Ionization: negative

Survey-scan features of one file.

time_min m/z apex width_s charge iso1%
2.59 1278.054 1.1e2 3 - -
2.59 477.042 8.1e1 5 - -
2.59 358.040 7.5e1 4 - -
2.59 274.996 7.3e1 3 - -
2.60 406.343 5.2e2 3 - -
2.60 504.960 2.4e2 5 1 29
2.60 410.044 1.5e2 5 1 25
2.66 413.997 1.5e2 4 - -
2.66 684.073 1.9e2 2 1 65
2.66 414.003 1.4e2 4 - -
2.66 415.004 1.2e2 4 - -
2.66 460.001 7.5e1 4 - -
2.67 374.065 3.9e2 3 - -
2.67 316.081 3.6e2 5 1 32
2.68 322.100 1.0e2 3 - -
2.70 421.145 8.4e1 3 - -
2.77 138.059 8.1e1 4 - -
2.83 404.012 1.6e2 3 - -
2.83 572.093 1.1e2 2 - -
2.87 478.092 1.5e3 3 1 23
2.88 353.104 9.1e1 3 - -
2.98 727.202 2.6e2 3 - -
2.98 386.065 2.0e2 3 - -
3.14 436.047 7.1e1 3 - -
3.15 508.103 1.4e2 3 - -
3.15 323.137 1.0e3 3 1 22
3.16 422.058 1.2e2 3 - -
3.21 285.067 1.4e2 3 - -
3.22 203.088 9.4e1 2 - -
3.24 137.023 1.3e2 2 - -
3.31 551.182 2.7e2 3 1 33
3.39 591.029 3.9e2 3 1 26
3.39 492.638 2.9e2 2 - -
3.39 642.998 6.9e1 3 - -
3.39 545.025 6.7e1 5 - -
3.40 493.101 3.0e3 2 - -
3.40 494.109 2.8e3 3 - -
3.40 428.112 3.5e2 3 - -
3.40 492.778 3.1e2 3 - -
3.40 496.119 2.3e2 2 - -
3.40 995.091 9.4e1 3 - -
3.41 940.174 4.5e2 3 - -
3.41 572.072 1.7e2 3 - -
3.41 942.178 1.5e2 3 - -
3.41 962.153 9.6e1 2 - -
3.42 448.057 2.6e3 2 - -
3.42 449.047 1.8e3 4 - -
3.42 447.564 7.5e2 2 - -
3.42 447.697 5.8e2 2 - -
3.42 447.381 4.8e2 2 - -
3.42 450.060 4.1e2 4 - -
3.42 815.166 3.5e2 2 1 40
3.42 479.052 3.0e2 4 - -
3.42 388.080 2.9e2 3 1 20
3.42 895.125 2.7e2 3 - -
3.42 948.039 2.6e2 3 1 59
3.42 917.109 1.4e2 2 1 42
3.42 919.091 1.3e2 4 - -
3.42 897.121 8.7e1 3 - -
3.42 545.983 2.1e2 3 - -
3.42 463.061 1.5e2 3 1 21
3.42 481.056 6.8e1 3 - -
3.43 451.059 3.1e2 5 1 25
3.44 223.065 6.4e2 3 - -
3.44 385.121 2.0e2 2 - -
3.44 137.022 9.3e1 3 - -
3.45 530.045 6.9e1 4 - -
3.48 901.272 4.1e2 3 1 36
3.50 160.044 8.4e1 3 - -
3.53 388.080 4.1e2 3 1 16
3.55 446.128 1.6e2 3 - -
3.55 455.099 6.7e1 5 - -
3.56 755.208 1.7e2 3 - -
3.57 755.215 1.6e2 4 1 37
3.59 455.105 7.7e1 5 - -
3.69 521.207 1.1e2 3 - -
3.70 247.067 6.9e1 3 - -
3.70 508.103 2.0e2 3 - -
3.75 838.145 4.0e2 3 1 78
3.75 772.216 2.0e2 3 - -
3.75 792.133 1.9e2 2 1 62
3.75 857.157 9.3e1 3 - -
3.75 763.178 7.0e1 3 - -
3.75 223.066 6.8e1 2 - -
3.75 1085.314 5.7e2 3 1 50
3.75 837.186 2.2e2 3 - -
3.75 802.212 1.7e2 3 - -
3.75 1133.330 1.0e2 3 - -
3.75 593.158 9.1e1 3 - -
3.75 775.198 8.0e1 4 - -
3.76 739.211 7.1e3 4 1 44
3.76 1138.226 8.4e1 2 - -
3.81 365.151 9.5e1 3 - -
3.83 531.050 2.9e2 5 - -
3.83 552.184 1.1e2 2 - -
3.84 385.096 4.4e3 2 - -
3.84 1210.284 8.3e2 3 1 84
3.84 387.130 5.0e2 3 1 21
3.84 795.205 1.6e2 3 - -
3.84 473.096 1.2e2 4 1 29
3.84 179.075 8.3e1 3 - -
3.84 533.047 7.9e1 5 - -
3.84 813.210 7.6e1 3 1 36
3.84 860.135 7.2e1 4 1 74
3.85 386.119 2.0e3 3 - -
3.85 205.049 1.6e3 4 - -
3.85 223.062 1.5e3 4 - -
3.85 824.155 1.1e3 3 1 52
3.85 247.065 7.7e2 3 1 18
3.85 771.241 7.2e2 4 1 38
3.85 871.170 5.7e2 3 1 40
3.85 190.029 4.3e2 4 1 16
3.85 385.591 4.0e2 2 - -
3.85 206.061 3.2e2 4 - -
3.85 265.078 3.0e2 3 - -
3.85 325.100 2.6e2 4 1 23
3.85 164.051 2.5e2 3 - -
3.85 224.072 2.5e2 3 1 20
3.85 769.228 2.1e2 3 1 40
3.85 1596.415 2.1e2 3 1 81
3.85 385.713 1.6e2 2 - -
3.85 295.089 1.5e2 3 - -
3.85 501.094 1.3e2 5 - -
3.85 1181.331 1.0e2 3 1 49
3.85 221.087 1.0e2 3 - -
3.85 427.112 8.8e1 3 - -
3.85 869.197 8.5e1 3 - -
3.85 822.161 8.5e1 3 - -
3.85 367.110 7.6e1 4 - -
3.85 793.229 7.2e1 2 - -
3.86 530.043 5.3e2 5 - -
3.86 551.181 4.4e2 4 - -
3.86 870.171 1.2e2 3 - -
3.87 581.189 8.6e1 4 - -
3.87 419.136 6.7e1 2 - -
3.88 593.157 3.0e2 3 1 33
3.88 431.198 1.4e2 3 - -
3.90 232.078 2.3e2 3 - -
3.90 233.077 1.2e2 3 - -
3.90 468.150 1.0e2 5 - -
3.92 549.084 7.8e1 4 - -
3.93 478.068 1.6e3 4 - -
3.94 477.046 4.4e3 2 - -
3.94 479.068 1.3e3 3 1 22
3.94 575.988 2.6e2 4 - -
3.94 493.061 1.7e2 4 - -
3.94 525.058 9.3e1 4 - -
3.94 511.065 9.3e1 4 - -
3.94 873.171 9.2e1 3 - -
3.95 509.063 2.9e2 4 - -
3.95 493.068 1.9e2 5 - -
3.95 483.072 8.0e1 3 - -
3.96 506.126 1.9e2 3 - -
3.97 389.130 2.9e2 4 - -
3.97 551.185 1.8e2 3 1 30
3.97 341.109 7.8e1 4 - -
3.98 755.208 6.2e3 4 1 39
3.98 386.124 4.7e2 3 1 22
3.98 223.065 4.0e2 3 - -
3.98 190.031 8.3e1 3 - -
3.99 385.113 1.7e3 3 - -
3.99 205.054 4.1e2 3 1 16
3.99 609.152 2.1e2 3 1 33
3.99 247.068 1.9e2 2 - -
3.99 854.150 1.8e2 4 - -
3.99 855.141 1.4e2 3 - -
3.99 873.146 9.0e1 2 - -
3.99 164.051 6.6e1 3 - -
4.00 519.193 3.5e2 4 1 29
4.00 681.247 3.5e2 3 1 38
4.00 808.124 2.1e2 3 1 64
4.00 357.141 8.5e1 3 - -
4.02 667.195 1.3e2 4 1 41
4.03 431.196 6.7e2 3 1 27
4.03 484.109 1.7e2 3 - -
4.03 485.116 1.2e2 2 - -
4.03 649.251 6.8e1 5 - -
4.03 433.211 1.0e2 3 - -
4.03 352.109 8.4e1 3 - -
4.04 193.055 1.2e2 4 - -
4.05 369.091 3.1e2 3 1 22
4.05 193.053 1.1e2 5 1 14
4.08 785.227 8.7e1 4 - -
4.13 533.172 8.2e1 3 - -
4.15 648.168 2.0e2 5 2 70
4.15 551.181 7.6e1 4 - -
4.16 1341.358 2.6e2 4 1 60
4.16 648.162 2.1e2 5 2 67
4.16 825.258 1.9e2 4 1 40
4.17 460.138 2.1e2 5 - -
4.18 352.109 1.8e2 3 1 19
4.18 369.091 1.3e2 4 - -
4.19 130.089 2.8e2 3 1 8
4.19 460.135 2.7e2 4 - -
4.19 172.100 2.3e2 3 - -
4.20 659.127 1.5e2 3 - -
4.21 513.215 9.6e1 3 1 35
4.21 551.188 8.0e1 5 - -
4.27 593.153 2.5e3 4 1 33
4.27 692.078 1.1e2 3 - -
4.27 693.088 9.3e1 4 - -
4.28 322.098 1.9e2 3 - -
4.28 402.097 1.0e2 3 - -
4.29 696.160 1.2e2 3 - -
4.30 420.041 1.9e2 4 1 35
4.30 235.123 1.5e2 3 - -
4.33 581.193 1.4e2 3 - -
4.37 591.178 7.4e1 5 1 27
4.38 753.232 4.2e2 3 1 35
4.41 697.204 8.4e1 4 - -
4.42 402.098 1.0e2 4 - -
4.44 521.206 7.9e1 3 - -
4.45 739.216 1.2e2 3 1 52
4.45 419.137 8.1e1 4 - -
4.52 480.071 1.2e3 4 1 29
4.52 509.059 3.4e2 4 1 23
4.52 547.993 1.0e2 4 - -
4.53 477.043 4.7e3 2 - -
4.53 478.064 2.0e3 5 - -
4.53 447.055 1.7e3 4 - -
4.53 479.068 1.5e3 4 - -
4.53 448.067 9.2e2 3 - -
4.53 575.990 3.0e2 4 1 32
4.53 449.063 2.9e2 3 - -
4.53 1008.061 2.5e2 3 1 40
4.53 955.142 2.4e2 3 1 38
4.53 543.067 1.3e2 5 1 21
4.53 477.595 1.0e2 2 - -
4.53 525.050 9.3e1 4 - -
4.53 979.105 9.2e1 3 - -
4.53 331.029 8.6e1 3 - -
4.53 284.000 8.2e1 3 - -
4.54 977.125 1.0e2 3 - -
4.55 464.078 1.4e2 4 - -
4.58 431.196 7.0e2 3 1 25
4.58 530.116 2.6e2 3 1 27
4.58 485.116 9.0e1 3 - -
4.58 581.190 8.6e1 6 - -
4.59 753.231 1.1e2 5 1 32
4.61 640.164 1.1e2 4 - -
4.61 581.198 8.6e1 5 - -
4.61 645.145 7.3e1 4 - -
4.62 578.165 2.8e3 4 1 27
4.62 676.082 4.7e2 4 - -
4.62 1155.330 4.4e2 3 1 59
4.62 677.085 4.1e2 4 1 34
4.62 675.132 1.4e2 4 - -
4.62 630.069 8.4e1 4 1 38
4.62 603.611 6.8e1 3 - -
4.65 651.275 1.3e2 4 1 53
4.66 385.121 9.7e1 3 - -
4.67 565.197 2.9e2 3 - -
4.70 521.207 2.4e2 3 1 31
4.70 329.146 1.8e2 3 1 25
4.72 717.280 7.1e1 10 - -
4.74 454.027 9.8e1 4 - -
4.79 371.118 6.6e1 5 - -
4.79 533.171 2.6e2 4 - -
4.79 353.108 1.2e2 3 - -
4.81 562.067 7.2e1 4 - -
4.81 193.054 7.0e1 8 - -
4.82 389.130 2.4e2 3 1 22
4.84 753.235 6.8e1 5 - -
4.89 484.000 3.1e2 6 1 24
4.89 510.195 1.4e2 4 1 30
4.90 732.066 2.5e3 4 1 65
4.90 224.070 7.9e2 5 - -
4.90 703.114 6.4e2 5 1 34
4.90 208.040 4.5e2 5 - -
4.90 439.003 4.4e2 5 1 30
4.90 149.027 1.8e2 5 - -
4.90 165.057 1.6e2 4 - -
4.90 737.078 1.4e2 3 - -
4.90 209.048 7.7e1 4 - -
4.91 223.045 2.3e3 2 - -
4.91 339.077 1.2e3 3 1 18
4.91 164.045 8.7e2 3 - -
4.91 133.017 6.7e2 4 - -
4.91 223.421 6.1e2 2 - -
4.91 179.073 4.3e2 4 1 14
4.91 115.005 3.3e2 4 1 6
4.91 223.519 3.1e2 3 - -
4.91 1073.158 1.8e2 3 1 55
4.91 702.134 1.6e2 4 - -
4.91 649.182 1.6e2 5 1 27
4.91 728.072 1.5e2 4 1 41
4.91 800.110 1.1e2 4 - -
4.91 801.116 9.7e1 3 - -
4.91 1070.146 9.3e1 4 - -
4.91 147.049 8.5e1 5 - -
4.91 309.109 8.5e1 4 - -
4.91 163.044 7.8e1 4 - -
4.91 166.066 6.8e1 3 - -
4.91 748.065 6.6e1 5 - -
4.92 677.138 2.6e3 4 1 37
4.92 730.059 4.4e2 5 - -
4.92 225.068 2.0e2 5 - -
4.92 222.058 2.0e2 4 - -
4.92 401.131 1.6e2 6 1 25
4.92 1071.146 1.1e2 3 1 91
4.92 711.146 1.1e2 3 - -
4.92 338.073 9.0e1 4 - -
4.92 665.147 8.9e1 5 - -
4.92 695.154 7.2e1 4 1 43
4.93 427.107 4.7e2 5 1 26
4.93 731.064 4.2e2 5 - -
4.93 561.128 1.1e2 5 - -
4.94 456.008 1.4e2 6 - -
4.94 395.011 8.1e1 8 - -
4.94 422.000 7.8e1 8 - -
4.95 810.134 9.2e1 3 - -
4.96 577.162 1.5e2 4 1 36
4.99 223.058 1.2e3 4 - -
4.99 164.049 5.4e2 5 - -
4.99 797.334 1.0e2 3 - -
5.00 734.070 1.4e2 4 - -
5.00 701.118 1.1e2 5 - -
5.07 357.140 2.0e2 3 1 17
5.07 519.189 1.2e2 3 1 28
5.14 469.214 1.8e2 4 - -
5.19 235.101 1.1e2 4 - -
5.20 439.168 1.1e2 4 - -
5.26 121.032 6.8e1 3 - -
5.28 500.155 1.0e2 4 - -
5.30 462.090 2.5e3 3 - -
5.30 478.090 9.8e2 5 1 21
5.30 464.095 6.0e2 3 1 19
5.30 463.100 5.8e2 4 - -
5.33 419.142 1.1e2 3 - -
5.34 439.164 9.1e1 4 - -
5.34 235.101 8.0e1 4 - -
5.43 500.161 1.3e2 4 1 29
5.44 591.173 2.0e3 4 1 32
5.45 736.102 1.3e2 3 1 34
5.45 691.099 1.1e2 5 1 33
5.45 690.091 8.6e1 4 - -
5.66 225.119 7.0e1 3 - -
5.74 508.100 9.2e1 5 1 28
5.75 736.100 2.6e2 5 1 40
5.75 367.111 1.3e2 5 1 18
5.75 693.102 7.2e1 6 - -
5.76 591.172 2.8e3 5 1 33
5.76 691.100 1.4e2 5 - -
5.76 737.100 1.0e2 6 1 26
5.77 223.066 1.2e2 4 - -
5.78 808.323 6.7e1 6 1 39
5.78 807.308 1.3e2 4 - -
5.95 519.320 7.5e1 6 - -
6.00 953.241 1.5e2 4 - -
6.01 476.085 4.6e3 4 - -
6.01 476.637 2.0e2 3 - -
6.01 480.115 1.9e2 5 1 27
6.01 556.068 9.0e1 6 1 27
6.02 478.109 2.1e3 6 - -
6.02 477.107 2.1e3 5 - -
6.02 492.105 1.7e3 8 1 24
6.02 479.121 3.9e2 6 - -
6.02 575.032 3.7e2 6 1 28
6.03 529.029 8.1e1 3 - -
6.04 547.042 8.2e1 5 - -
6.04 353.111 7.3e1 4 - -
6.06 591.023 7.0e1 4 - -
6.11 591.171 1.1e2 2 - -
6.21 591.178 2.4e2 10 1 31
6.30 519.324 9.9e1 6 1 36
6.69 645.261 6.6e1 5 - -
6.82 444.143 1.3e2 10 - -
8.96 530.096 3.6e2 12 1 29
13.01 485.289 7.6e1 19 - -
13.05 485.282 7.5e1 6 - -
13.16 485.287 9.3e1 13 - -
13.45 485.287 9.4e1 19 - -
13.45 485.292 8.8e1 8 - -
13.68 741.479 7.1e1 14 - -
13.71 741.468 6.9e1 5 - -
13.96 741.477 8.5e1 5 - -
14.01 741.484 7.6e1 3 - -
14.20 741.483 7.0e1 3 - -
14.24 741.475 9.1e1 5 - -
14.43 741.472 8.7e1 3 - -
14.59 741.478 8.5e1 14 - -
15.02 741.478 1.0e2 30 - -
15.03 144.927 7.9e1 50 - -
15.16 199.856 9.6e1 14 - -
15.21 395.264 2.3e2 8 1 35
15.27 144.927 8.5e1 33 - -
15.31 117.930 1.1e2 78 - -
15.32 200.860 9.2e1 24 - -
15.34 741.472 9.9e1 4 - -
15.37 216.859 7.2e1 6 - -
15.40 707.475 1.0e2 42 - -
15.42 395.268 8.8e1 8 - -
15.42 741.479 8.8e1 12 - -
15.44 116.927 4.6e2 143 - -
15.55 479.378 1.3e2 13 1 38
15.60 199.856 1.2e2 67 - -
15.62 707.481 9.8e1 4 - -
15.64 741.475 7.2e1 7 1 54
15.66 381.287 1.0e2 5 - -
15.67 627.450 1.4e2 9 1 43
